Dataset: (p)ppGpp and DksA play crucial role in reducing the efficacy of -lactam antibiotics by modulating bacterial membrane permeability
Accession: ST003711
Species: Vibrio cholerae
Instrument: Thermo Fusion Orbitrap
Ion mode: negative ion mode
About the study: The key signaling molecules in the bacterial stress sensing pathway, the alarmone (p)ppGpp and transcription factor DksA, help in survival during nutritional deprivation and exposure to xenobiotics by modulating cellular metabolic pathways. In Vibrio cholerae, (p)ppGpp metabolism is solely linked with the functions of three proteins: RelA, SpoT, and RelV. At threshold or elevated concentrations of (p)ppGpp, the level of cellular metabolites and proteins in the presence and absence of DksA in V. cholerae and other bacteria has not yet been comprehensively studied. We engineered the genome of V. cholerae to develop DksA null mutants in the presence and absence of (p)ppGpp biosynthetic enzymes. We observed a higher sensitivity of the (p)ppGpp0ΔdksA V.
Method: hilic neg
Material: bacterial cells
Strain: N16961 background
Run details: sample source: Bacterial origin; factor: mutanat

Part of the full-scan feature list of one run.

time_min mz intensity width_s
5.64 272.8744 4.6e3 21
5.67 201.0255 5.0e4 44
5.67 343.0204 1.9e4 14
5.67 187.9886 1.3e4 11
5.67 542.7710 1.3e4 11
5.67 338.7755 9.7e3 30
5.67 416.9530 7.9e3 11
5.67 540.7739 7.2e3 12
5.67 386.6663 7.1e3 12
5.67 415.2201 7.0e3 20
5.67 618.7008 6.8e3 11
5.67 452.8645 6.4e3 11
5.67 376.9346 6.4e3 11
5.67 327.0465 5.9e3 11
5.67 158.0902 4.5e3 20
5.70 686.1421 4.3e4 11
5.70 192.9586 2.6e4 43
5.70 378.2280 2.0e4 20
5.70 224.1657 7.8e3 124
5.70 220.9960 7.6e3 30
5.70 724.0979 6.0e3 9
5.70 357.0894 5.9e3 9
5.70 224.8242 5.2e3 12
5.70 164.0352 4.9e3 28
5.70 435.2697 4.7e3 25
5.73 173.0931 1.1e4 9
5.73 314.9803 9.3e3 20
5.73 194.9557 9.2e3 37
5.73 390.6612 7.9e3 12
5.73 368.8358 7.5e3 32
5.73 336.7783 6.9e3 25
5.73 296.9189 6.0e3 20
5.73 238.9941 5.6e3 28
5.73 374.6868 5.5e3 11
5.73 320.8042 4.9e3 16
5.76 116.9723 4.9e4 37
5.76 118.9306 3.8e4 46
5.76 134.9433 3.3e4 32
5.76 135.9208 2.4e4 30
5.76 314.7311 1.6e4 20
5.76 312.7338 1.2e4 27
5.76 254.9680 1.2e4 37
5.76 298.7568 1.0e4 14
5.76 262.8456 9.1e3 11
5.76 316.7283 8.6e3 14
5.76 137.9178 8.3e3 48
5.76 344.7913 7.8e3 14
5.76 320.7469 7.7e3 14
5.76 372.6897 7.5e3 27
5.76 360.8227 7.2e3 21
5.76 134.9255 7.2e3 27
5.76 446.6207 6.9e3 34
5.76 396.6768 6.9e3 11
5.76 296.7597 6.7e3 27
5.76 412.7082 6.6e3 16
5.76 264.8429 6.6e3 11
5.76 167.0713 6.4e3 34
5.76 454.6355 6.1e3 11
5.76 362.8202 5.8e3 12
5.76 219.0988 5.8e3 12
5.76 396.7342 5.6e3 16
5.76 322.8015 5.5e3 20
5.76 420.7214 5.4e3 12
5.76 384.8672 5.3e3 20
5.76 159.9653 5.2e3 16
5.76 375.2486 4.9e3 16
5.76 436.7526 4.7e3 9
5.76 128.0045 4.7e3 9
5.76 165.0224 4.6e3 14
5.79 98.9667 4.6e4 48
5.79 118.9693 1.8e4 37
5.79 275.0542 1.7e4 11
5.79 174.9924 1.3e4 35
5.79 238.8011 1.1e4 18
5.79 215.1038 9.4e3 14
5.79 240.7982 9.2e3 37
5.79 346.7886 9.0e3 20
5.79 143.9155 9.0e3 28
5.79 286.8900 8.9e3 14
5.79 322.7442 8.6e3 23
5.79 123.0086 5.6e3 39
5.79 344.8487 5.1e3 9
5.79 472.6068 5.0e3 14
5.79 464.5937 4.7e3 11
5.79 418.7240 4.5e3 11
5.82 256.9028 4.5e4 7
5.82 227.9369 3.5e4 7
5.82 261.0552 3.4e4 9
5.82 227.0329 1.6e4 18
5.82 310.9943 1.5e4 12
5.82 165.0406 1.4e4 30
5.82 144.0453 8.7e3 16
5.82 248.8114 6.8e3 27
5.82 229.0299 6.0e3 14
5.82 306.7702 5.9e3 12
5.82 370.8335 4.5e3 16
5.85 188.9362 2.0e4 7
5.85 532.2628 1.8e4 5
5.85 218.0671 1.2e4 21
5.88 302.8405 3.6e4 7
5.88 304.8377 2.8e4 7
5.88 192.9488 2.3e4 7
5.88 326.8850 2.0e4 7
5.88 286.8667 2.0e4 7
5.88 330.1673 1.8e4 9
5.88 214.9964 1.8e4 7
5.88 378.7703 1.7e4 7
5.88 376.7730 1.5e4 7
5.88 170.0449 1.0e4 12
5.88 360.1778 1.0e4 9
5.88 424.8619 9.0e3 7
5.88 338.8172 7.8e3 7
5.88 427.2202 7.4e3 7
5.88 173.5494 5.8e3 12
5.88 301.1519 5.4e3 16
5.88 474.2214 4.8e3 14
5.88 426.8597 4.6e3 7
5.88 382.8865 4.6e3 35
5.91 252.9524 5.7e4 9
5.91 205.0830 3.6e4 7
5.91 174.9779 3.4e4 7
5.91 188.0564 3.4e4 7
5.91 200.0565 2.9e4 9
5.91 230.9050 2.3e4 7
5.91 212.9338 2.2e4 7
5.91 350.9295 1.4e4 7
5.91 352.0644 1.3e4 7
5.91 199.0224 1.3e4 7
5.91 236.9784 1.3e4 7
5.91 540.0541 1.2e4 9
5.91 154.9751 1.1e4 7
5.91 310.9110 9.4e3 7
5.91 328.8825 8.0e3 7
5.91 334.9556 5.7e3 7
5.94 784.1506 5.7e4 7
5.94 156.0301 3.1e4 9
5.94 114.0195 2.6e4 9
5.94 130.0508 2.6e4 11
5.94 189.0880 2.1e4 9
5.94 85.0293 1.6e4 16
5.94 422.5339 1.3e4 7
5.94 103.0399 1.2e4 21
5.94 404.5533 1.2e4 7
5.94 246.1097 9.1e3 12
5.94 239.0670 8.2e3 11
5.94 161.0566 6.2e3 7
5.94 403.1838 5.4e3 7
5.97 354.9940 4.3e4 9
5.97 808.1192 3.7e4 9
5.97 316.1515 3.0e4 11
5.97 356.9928 2.6e4 9
5.97 425.5691 2.5e4 7
5.97 846.0752 1.9e4 9
5.97 346.1622 1.6e4 11
5.97 243.0624 1.4e4 11
5.97 155.0461 1.1e4 19
5.97 310.9345 6.6e3 23
5.97 112.0402 6.4e3 32
5.97 387.1888 5.9e3 9
5.97 346.9284 5.2e3 30
6.00 766.1083 5.4e4 9
6.00 486.0436 4.7e4 7
6.00 468.0329 2.9e4 7
6.00 804.0644 2.3e4 7
6.00 401.5286 2.1e4 7
6.00 270.8587 1.7e4 5
6.00 234.0620 1.7e4 9
6.00 383.5481 1.2e4 9
6.00 195.0510 1.2e4 9
6.00 215.9368 1.2e4 7
6.00 294.9031 1.2e4 7
6.00 192.0878 7.5e3 14
6.00 215.0099 7.0e3 48
6.00 272.8562 5.0e3 23
6.03 378.0979 4.3e4 5
6.03 186.0174 3.8e4 7
6.03 191.0673 2.9e4 7
6.03 132.9952 1.3e4 11
6.03 373.1730 1.1e4 11
6.03 248.0778 5.8e3 9
6.06 596.0207 5.5e4 7
6.06 264.0726 5.0e4 9
6.06 516.0542 4.4e4 9
6.06 249.0552 2.6e4 7
6.06 72.9929 2.0e4 14
6.06 498.0437 1.4e4 7
6.06 146.0244 1.4e4 71
6.06 390.0559 1.3e4 9
6.06 332.1465 1.0e4 12
6.09 168.0277 5.8e4 7
6.09 146.0241 4.7e4 9
6.09 112.9371 3.5e4 7
6.09 373.1003 3.3e4 7
6.09 455.0977 2.9e4 7
6.09 228.0493 2.0e4 9
6.09 171.0298 2.0e4 18
6.09 215.1038 1.8e4 7
6.09 230.0074 1.5e4 7
6.09 321.0494 1.5e4 9
6.09 288.1203 1.3e4 7
